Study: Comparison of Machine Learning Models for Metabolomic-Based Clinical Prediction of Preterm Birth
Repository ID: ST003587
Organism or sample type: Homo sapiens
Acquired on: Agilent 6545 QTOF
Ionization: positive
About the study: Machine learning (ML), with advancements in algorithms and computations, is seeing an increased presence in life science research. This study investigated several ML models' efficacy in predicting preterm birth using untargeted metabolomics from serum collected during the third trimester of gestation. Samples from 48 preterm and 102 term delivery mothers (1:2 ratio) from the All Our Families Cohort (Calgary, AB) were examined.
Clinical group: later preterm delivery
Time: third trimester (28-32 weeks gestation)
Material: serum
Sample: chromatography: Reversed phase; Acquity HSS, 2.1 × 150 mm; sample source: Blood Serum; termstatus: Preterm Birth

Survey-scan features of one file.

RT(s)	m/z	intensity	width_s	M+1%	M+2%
784	245.880	2.8e2	3	-	-
784	388.210	4.7e2	32	-	-
784	126.967	4.7e2	6	-	-
785	115.964	3.6e2	6	-	-
785	101.964	3.2e2	5	-	-
785	362.924	2.7e2	4	-	-
786	107.966	1.2e3	129	-	-
786	260.931	3.9e2	41	-	-
787	274.273	3.4e2	10	-	-
787	513.350	2.9e2	1	-	-
787	341.177	4.8e2	5	-	-
787	175.954	3.4e2	13	-	-
788	140.068	1.1e3	3	-	-
788	90.976	9.1e2	6	-	-
788	585.408	8.3e2	3	-	-
788	396.905	4.1e2	21	-	-
788	383.206	4.4e2	5	-	-
788	586.502	3.0e2	2	-	-
789	339.182	1.3e3	6	-	-
789	407.168	7.1e2	5	-	-
789	441.296	3.3e2	6	-	-
790	460.268	1.2e3	17	29	-
790	311.928	4.2e2	20	-	-
791	362.924	2.4e2	3	-	-
791	708.509	2.9e2	4	-	-
792	430.912	5.3e2	102	-	-
792	141.983	2.9e2	5	-	-
794	188.979	3.7e2	2	-	-
797	247.166	2.8e2	4	-	-
798	396.905	3.7e2	10	-	-
798	175.954	2.8e2	2	-	-
801	87.936	3.0e2	5	-	-
801	116.952	3.4e2	7	-	-
801	311.928	3.1e2	5	-	-
802	244.884	2.7e2	4	-	-
803	117.959	3.0e2	4	-	-
805	157.083	3.3e2	8	-	-
805	192.945	2.5e2	1	-	-
808	175.953	3.0e2	5	-	-
808	87.936	3.8e2	10	-	-
